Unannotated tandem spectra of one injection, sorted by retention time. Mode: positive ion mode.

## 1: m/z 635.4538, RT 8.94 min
635.4475 100
523.3200 32
633.4222 29
521.3116 17
411.1823 15
409.1794 14
524.3231 14
449.2488 12
355.2179 11
522.3089 10
190.1324 10
633.8012 9
532.0441 9
346.0647 9
355.1279 9
632.4321 9
501.2530 8
143.0157 8

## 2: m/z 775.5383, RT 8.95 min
775.5331 100
773.5353 25
773.5717 20
483.0491 18
772.4819 18
503.4076 16
662.3745 15
758.5059 15
215.9676 15
370.1895 15
180.9989 14
665.4099 14
551.2911 14
277.1537 14
493.2819 14
537.4006 14
258.1569 13
275.1308 13

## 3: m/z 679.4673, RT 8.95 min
679.4575 100
496.2746 19
615.4071 16
304.1250 13
119.0773 12
258.2016 12
181.0445 12
114.0897 12
422.3448 12
597.3082 12
95.0841 12
161.0740 12
567.0942 12
677.4592 12
349.3492 11
420.2287 11
552.3842 11
341.3454 11

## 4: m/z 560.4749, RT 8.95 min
104.9988 100
473.3391 100
327.1966 93
489.2542 87
557.4148 77
111.1182 75
448.2243 75
376.2107 73
500.4023 73
557.3792 73
136.1185 72
549.4691 72
290.1657 70
514.4393 70
557.3431 70
127.9953 68
163.1546 68
346.1943 68

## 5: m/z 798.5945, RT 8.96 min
686.4631 100
795.5580 66
537.4066 53
795.5110 50
796.5294 50
122.0943 44
256.1397 44
574.3262 43
218.0846 35
678.3095 35
751.3568 34
276.1308 33
423.1796 32
462.2141 32
543.8708 32
545.3681 32
752.3245 32
263.1600 32

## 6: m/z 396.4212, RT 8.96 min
396.4176 100
340.3575 28
341.3665 26
130.1586 23
126.0975 22
96.0999 21
108.0865 20
394.2138 20
212.7622 19
149.1312 18
294.2075 18
335.2576 17
186.1331 17
242.1765 17
185.1190 16
128.0539 15
394.2810 15
218.1786 14

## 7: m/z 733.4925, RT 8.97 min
733.4841 100
279.0821 26
235.0974 19
673.4586 16
261.0750 14
205.0870 13
621.3591 13
189.0944 11
190.0948 10
730.5259 10
561.3365 9
674.4819 9
251.0910 9
622.3675 9
449.2226 8
393.1409 8
297.0979 8
233.0793 8

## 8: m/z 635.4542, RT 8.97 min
635.4517 100
633.4329 78
523.3198 42
521.3106 33
411.1922 17
95.8816 15
122.0940 15
580.4724 14
176.1374 14
354.2362 13
447.3067 13
552.6842 13
258.1476 13
124.1207 12
409.1967 12
554.8293 12
560.4835 12
136.1186 11

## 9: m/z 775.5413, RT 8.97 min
775.5358 100
664.4115 41
663.4112 39
605.4215 28
772.4774 28
176.1454 25
221.0969 25
773.5959 24
197.7883 23
538.4097 23
115.0699 22
153.0038 22
702.4332 22
456.3177 22
663.4304 21
133.0845 20
267.0945 20
634.8897 20

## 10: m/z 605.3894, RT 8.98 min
537.3928 100
538.3964 71
603.4216 38
605.3908 18
602.4811 16
127.0784 15
528.0811 15
107.0772 13
541.3726 13
440.1960 13
540.4114 13
567.4504 12
517.3784 12
123.0984 11
122.0913 11
261.1397 11
381.2037 11
484.8185 11

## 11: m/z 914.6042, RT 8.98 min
914.5925 100
354.1672 44
372.2008 27
854.5967 26
571.3068 24
261.1816 21
252.1770 20
743.4720 19
265.9666 18
314.1685 18
378.1814 18
682.4323 18
207.1447 17
855.5898 17
184.0808 17
286.2014 17
388.2423 17
856.5939 17

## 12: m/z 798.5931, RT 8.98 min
795.5540 100
686.4599 99
796.5568 90
794.7458 77
795.5199 77
444.2028 68
687.4568 65
537.4028 63
447.2730 62
497.8283 60
543.8622 60
467.2797 59
630.4042 57
106.0683 55
177.1241 54
543.3936 54
178.9885 51
205.1244 51

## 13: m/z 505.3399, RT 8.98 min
105.0704 100
345.1771 98
95.0862 96
238.1362 83
171.9808 80
289.1803 80
403.3437 80
503.4071 78
135.1150 76
503.4359 74
188.0636 68
199.0302 67
467.3786 67
241.1835 65
502.3852 65
502.4173 65
291.3607 63
298.0919 61

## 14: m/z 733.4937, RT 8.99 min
733.4854 100
279.0863 68
207.1013 32
561.3391 27
673.4622 25
235.0955 24
449.2097 22
233.0799 20
621.3575 17
189.0883 17
674.4628 16
730.5190 14
562.3384 14
177.0934 12
731.5138 11
217.0877 11
219.0645 10
505.2670 10

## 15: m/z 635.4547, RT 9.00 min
635.4464 100
633.4396 83
521.3116 42
524.3330 39
523.3242 32
354.2365 25
409.1823 23
632.4052 19
522.3115 17
226.9499 17
477.3192 15
608.4221 15
525.3134 14
576.5426 14
219.9023 14
403.8918 13
392.1663 13
589.3779 13

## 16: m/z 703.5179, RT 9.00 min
703.5114 100
701.4312 42
591.3810 40
645.3704 36
594.4033 27
338.3392 20
479.2485 20
700.4568 20
669.0948 19
226.9507 19
592.4647 18
592.3740 17
618.3744 17
367.1455 17
507.1891 17
701.2143 17
665.4188 17
227.2115 16

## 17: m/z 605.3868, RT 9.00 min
537.3953 100
538.3932 32
603.4231 18
539.3779 17
179.1085 11
220.1296 9
566.4509 9
485.3932 8
122.0980 8
567.5172 8
602.4811 8
540.4056 8
371.1904 7
469.7831 7
557.3971 7
99.0490 7
184.8919 7
314.2217 7

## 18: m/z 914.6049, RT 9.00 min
914.5989 100
129.9834 36
382.1765 30
336.1545 22
418.1822 22
855.5952 21
738.5160 21
354.1727 20
372.1901 20
548.3557 18
327.1722 18
360.1814 18
745.5012 18
263.0808 17
798.5015 17
911.6690 17
683.4105 15
744.4578 15

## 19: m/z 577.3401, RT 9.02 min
240.9591 100
409.1471 57
242.9559 41
168.9365 26
577.3356 26
575.3651 22
411.1481 17
186.9496 17
222.9521 17
537.4113 17
575.3986 15
410.1507 13
171.9365 11
537.9974 11
535.3984 11
83.0272 11
64.9739 11
134.0460 11

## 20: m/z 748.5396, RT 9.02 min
709.3798 100
710.3864 60
688.4918 48
688.5193 47
228.0832 44
554.4053 37
576.3862 36
218.1014 31
506.3447 28
689.4959 26
747.0123 25
340.2083 24
745.5008 23
394.2153 23
447.3385 23
420.3231 22
182.0804 22
330.1596 22

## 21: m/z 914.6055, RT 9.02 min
914.6003 100
856.5934 28
382.1671 27
372.1814 24
308.1579 23
360.1794 23
280.1642 23
298.1802 22
216.1464 21
854.6172 21
344.1795 21
418.1870 19
547.6239 18
912.6199 17
265.9652 17
419.2303 17
302.7006 17
304.1879 16

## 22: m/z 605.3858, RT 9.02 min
537.3959 100
603.4027 32
538.4031 32
539.3939 26
281.0511 20
603.4573 20
369.2066 19
555.3734 19
275.1894 19
123.1161 18
250.9711 18
156.1464 17
165.1617 17
122.1002 17
463.2871 17
162.9362 16
167.0548 16
391.2286 16

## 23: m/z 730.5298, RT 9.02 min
279.0852 100
673.4600 68
730.5199 51
251.0894 44
207.1023 39
561.3370 36
235.0965 30
297.0986 28
261.0768 26
686.4375 25
353.1586 25
621.3642 23
674.4759 23
205.0893 21
187.0732 20
449.2099 20
233.0807 19
685.4304 19

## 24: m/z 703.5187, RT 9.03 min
226.9537 100
158.9652 50
645.3781 46
701.4357 46
473.9723 43
295.9652 40
701.4894 37
571.7161 36
439.1836 36
247.9596 32
659.4492 32
233.1676 31
561.3604 30
591.4047 30
609.3156 30
664.5972 30
700.4601 30
133.0776 29

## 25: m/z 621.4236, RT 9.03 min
240.9563 100
242.9540 76
411.1423 47
577.3312 31
168.9380 29
579.3303 28
241.9638 27
409.1446 26
578.3416 24
170.9359 22
196.9445 13
580.3450 13
186.9477 11
410.1572 11
581.3425 9
580.3285 9
223.9534 8
261.0369 8

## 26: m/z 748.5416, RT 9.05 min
709.3733 100
710.3776 46
711.3782 31
693.3364 31
666.5294 31
358.2179 24
688.5222 22
211.0555 22
228.0845 20
306.1938 20
464.2556 19
487.1874 19
712.3809 19
532.4000 19
377.2422 18
636.3818 18
609.0741 16
219.1028 15

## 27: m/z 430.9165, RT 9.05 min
158.9654 100
130.0890 49
312.3154 48
165.1564 41
184.8910 41
90.9748 39
131.0555 39
149.0972 38
290.1523 38
95.0880 37
227.1174 37
428.3066 37
213.8610 36
287.2743 36
387.2504 36
110.1051 35
337.2833 32
143.0834 32

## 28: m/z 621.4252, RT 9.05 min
240.9593 100
242.9567 71
579.3318 27
409.1483 27
578.3271 20
619.4210 19
577.3292 18
168.9376 16
411.1407 16
186.9437 13
222.9483 13
241.9571 13
410.1479 10
580.3260 10
188.9442 9
260.8662 8
619.3735 7
242.1765 7

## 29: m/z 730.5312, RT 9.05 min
686.4338 100
279.0847 83
687.4398 49
561.3383 46
673.4619 46
730.5216 33
217.0830 33
297.1012 29
189.0897 28
674.4688 23
261.0724 22
207.1007 22
353.1660 20
233.0798 18
685.4346 17
393.1441 16
226.9525 16
621.3516 15

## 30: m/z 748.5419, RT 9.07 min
709.3809 100
711.3782 33
710.3821 33
688.5045 29
576.3754 25
689.4901 25
228.0870 23
442.2776 21
693.3803 21
712.3854 20
745.5472 19
340.2207 18
330.1540 16
636.4107 16
229.0837 16
446.3268 16
712.3518 15
231.1791 15

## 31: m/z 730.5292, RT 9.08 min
686.4371 100
687.4423 53
685.4344 40
279.0855 32
353.1540 23
561.3368 21
730.5224 20
261.0770 17
215.0705 16
673.4581 15
251.0912 15
688.4504 14
233.0806 14
161.0933 12
618.3890 11
728.4993 11
205.0879 10
187.0756 10

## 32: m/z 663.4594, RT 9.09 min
495.2655 100
439.2024 61
496.2713 57
327.0783 55
383.1446 43
551.3283 41
440.2034 25
384.1403 25
307.1119 18
498.2726 16
205.1021 13
328.0818 13
661.4977 13
176.9762 12
608.3875 12
576.2663 11
133.1055 11
552.3327 11

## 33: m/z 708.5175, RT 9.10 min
439.2020 100
551.3256 84
495.2638 78
663.4569 55
607.3859 53
496.2692 50
608.3936 47
552.3328 40
383.1369 38
440.2036 30
664.4503 26
669.4599 19
327.0715 19
279.0831 18
226.9541 17
266.3020 15
382.2000 15
349.1384 14

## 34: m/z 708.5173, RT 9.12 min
495.2647 100
607.3922 69
439.2014 56
551.3209 48
496.2620 29
608.3947 27
552.3250 25
440.2057 24
663.4462 23
383.1425 15
664.4587 14
609.3765 12
327.0793 11
251.0473 8
383.1875 8
705.5123 8
106.0702 8
494.8212 8

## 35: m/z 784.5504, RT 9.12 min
122.0962 100
607.3928 11
124.0889 10
123.0965 10
107.0750 9
496.2499 6
551.3401 6
439.2057 5
158.1021 5
569.7180 5
782.5237 5
112.9404 5
759.9863 5
350.8312 5
172.0719 4
551.3019 4
633.4952 4
336.0961 4

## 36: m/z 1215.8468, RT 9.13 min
553.3867 100
313.1796 48
554.3882 29
314.1844 12
555.3931 7
315.1728 5
685.4318 5
556.3932 4
263.1933 3

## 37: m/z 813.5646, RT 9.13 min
150.1276 100
685.4445 47
668.3307 46
553.3836 44
191.0721 28
285.1965 28
808.0018 27
296.1393 26
805.4974 25
268.0480 25
774.0754 25
85.0009 24
126.1130 24
588.3333 24
537.3724 24
779.5283 23
799.3746 23
143.1881 23

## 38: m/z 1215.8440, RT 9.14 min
553.3866 100
313.1802 40
554.3926 23
314.1838 12
555.3904 10
685.4332 7
263.1989 5
315.1826 4
686.4476 4

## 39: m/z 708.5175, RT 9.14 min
495.2631 100
551.3268 68
439.2009 59
607.3888 57
383.1377 53
496.2721 39
608.3931 39
663.4521 28
664.4529 28
440.2037 26
552.3293 24
665.4496 18
609.3900 13
554.3450 11
553.3143 11
199.2407 10
698.6082 9
429.1909 9

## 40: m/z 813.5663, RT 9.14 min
150.1280 100
154.1061 24
149.1070 16
226.9390 13
546.3432 13
685.4664 13
272.1632 12
660.7794 12
159.0672 12
155.0514 12
392.8439 11
723.3270 11
150.0563 11
344.7665 11
469.7996 11
152.1162 11
165.0925 11
135.0043 10

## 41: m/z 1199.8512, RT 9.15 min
537.3934 100
685.4342 46
538.3934 37
686.4413 23
537.4550 12
539.3950 9
687.4354 6
540.3904 5
663.4649 5
953.2627 4
203.1309 4
104.9977 4
526.8053 4
685.3205 4
498.0189 3
525.1483 3
209.0797 3
345.2064 3

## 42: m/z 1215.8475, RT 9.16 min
553.3886 100
313.1802 47
554.3936 30
314.1827 16
555.3868 15
263.1988 7
315.1827 7
685.4337 6
701.4252 4

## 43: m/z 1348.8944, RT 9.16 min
685.4339 100
686.4370 42
687.4436 14

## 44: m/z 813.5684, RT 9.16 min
813.5594 100
150.1293 93
68.0662 27
151.1166 25
685.4084 25
479.2041 21
121.0797 20
150.0834 20
226.9559 20
378.2295 20
476.3980 20
154.0950 20
108.9472 19
442.8731 19
149.1113 18
477.3890 18
308.8785 18
341.2469 18

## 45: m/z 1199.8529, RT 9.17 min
537.3920 100
685.4334 31
538.3975 29
686.4366 20
687.4456 9
539.3936 7
537.4891 4
313.1823 3
306.2397 3

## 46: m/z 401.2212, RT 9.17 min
262.0471 100
191.1428 53
220.0323 47
278.0750 45
393.1485 45
352.6812 44
147.1215 43
313.0622 42
354.1804 41
224.0062 40
342.0084 40
115.9642 38
161.1300 38
353.6786 38
291.0792 37
220.1208 37
289.0792 37
145.1001 36

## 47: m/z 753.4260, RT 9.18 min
685.4309 100
711.3780 56
686.4373 36
712.3803 35
710.3862 29
687.4333 29
709.3876 26
695.3330 21
495.2736 21
694.3690 18
419.7565 16
94.0658 16
683.2393 15
308.1549 15
445.7007 15
495.9167 14
258.1351 13
353.9033 13

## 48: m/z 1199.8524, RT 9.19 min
537.3934 100
685.4296 55
538.3934 30
686.4391 26
539.3925 9
687.4220 8
697.3308 5
450.8875 5
410.4416 4
520.7656 4
199.1566 4
504.6592 4
687.4509 4
382.3936 4
388.4226 4
687.4418 4
265.9572 4
271.0612 4

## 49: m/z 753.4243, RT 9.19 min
685.4343 100
711.3738 57
709.3849 43
94.0672 36
710.3799 32
712.3835 30
687.4340 29
711.4305 27
695.3411 26
710.3719 22
733.1240 20
558.5296 20
653.3618 19
751.4661 18
427.2020 18
216.1024 17
571.2448 17
253.0690 16

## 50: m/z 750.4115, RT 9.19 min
709.3802 100
711.3759 71
685.4261 65
686.4368 47
710.3819 37
687.4294 29
564.8787 25
712.3723 22
345.2177 20
90.0881 19
647.4687 18
695.3525 18
314.2531 18
636.1088 18
407.1820 17
331.3880 16
450.1102 16
128.9655 16

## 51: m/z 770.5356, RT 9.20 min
108.0821 100
226.9556 46
149.0949 32
122.9726 28
211.0703 28
76.0304 26
219.1737 26
258.1059 26
480.2976 26
159.9672 25
382.3275 25
440.9604 24
101.9922 24
557.2227 23
686.1653 21
109.0718 21
306.8840 21
649.4656 21

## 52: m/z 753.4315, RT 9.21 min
685.4240 100
686.4312 74
709.3740 54
711.3831 52
710.3831 44
94.0622 29
684.7949 23
315.1253 22
94.0893 21
185.1652 19
503.7342 18
93.0554 18
226.1767 18
491.1629 18
591.6119 18
649.4251 18
721.4873 18
721.4071 18

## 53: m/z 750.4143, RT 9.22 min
685.4280 100
709.3801 73
710.3799 62
712.3778 60
693.3463 47
686.4520 36
687.4241 35
711.3830 35
631.4159 32
696.3771 30
551.3701 28
654.3034 28
348.1379 27
647.4738 27
131.1605 26
608.3823 26
519.2407 25
277.2269 25

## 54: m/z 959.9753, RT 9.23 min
685.4385 100
299.2112 79
687.4493 54
537.3702 51
407.8254 50
254.2803 48
297.2475 47
295.2161 44
302.1885 40
300.2231 38
280.1578 36
299.1481 36
514.1652 36
642.6118 36
754.1890 35
828.5453 35
299.1102 34
358.1657 34

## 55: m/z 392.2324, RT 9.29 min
147.1155 100
171.9339 57
245.8712 52
269.0232 51
250.1741 50
343.1023 48
91.0580 47
272.9062 47
306.9052 46
102.0857 44
148.1234 44
283.0467 43
298.1367 43
366.1003 40
133.9746 39
344.1058 39
390.2688 39
162.1345 37

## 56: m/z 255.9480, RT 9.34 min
158.9282 100
186.8949 37
238.1582 37
140.9215 30
184.1163 29
189.0369 26
168.9279 25
116.9200 24
176.9338 22
230.9313 21
181.0933 20
127.0518 20
176.9550 18
190.9133 18
198.1023 17
214.9225 17
253.8840 13
194.0917 12

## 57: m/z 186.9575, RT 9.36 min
126.9635 100
153.9704 67
142.0071 54
100.9517 52
144.0733 52
62.0900 48
97.9910 48
114.9547 48
116.9303 45
172.0879 43
116.9716 42
158.0922 42
130.9529 41
172.1088 41
118.9691 37
142.0641 37
181.9510 37
155.9773 34

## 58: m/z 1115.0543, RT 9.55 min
194.0356 100
196.0323 56
626.3085 35
192.0146 29
160.8571 28
195.0326 21
146.9520 19
577.1974 18
749.6859 15
861.0020 14
974.4892 14
944.0198 13
196.0818 12
761.7613 11
622.7373 6
311.7041 5

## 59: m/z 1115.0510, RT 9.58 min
194.0353 100
196.0318 29
148.8278 14
739.6866 13
958.7407 13
48.0393 13
771.9685 13
136.0769 12
233.9501 12
100.9417 12
195.0345 12
134.9994 11
230.9914 11
678.8341 11
926.4353 11
174.0123 10
192.0118 10
60.9613 9

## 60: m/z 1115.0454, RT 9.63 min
194.0343 100
178.0232 17
94.0198 17
195.0341 16
850.6783 14
169.1605 13
196.0304 13
984.9361 13
202.0121 13
197.0305 12
340.0931 12
167.0136 12
921.9941 12
152.9890 11
825.1394 11
884.9647 11
57.9232 11
194.1413 10

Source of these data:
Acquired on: maXis
Study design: A library of known pharmacologically active compounds was pooled by plate row and analysed by LC-MS/MS to build reference spectra for a spectral library. Each run holds a pool of compounds from one library stock plate, with no biological comparison.
Extract: methanol
Run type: standard
Dose: 10 µM
Project: NIH Pharmacologically Active Library
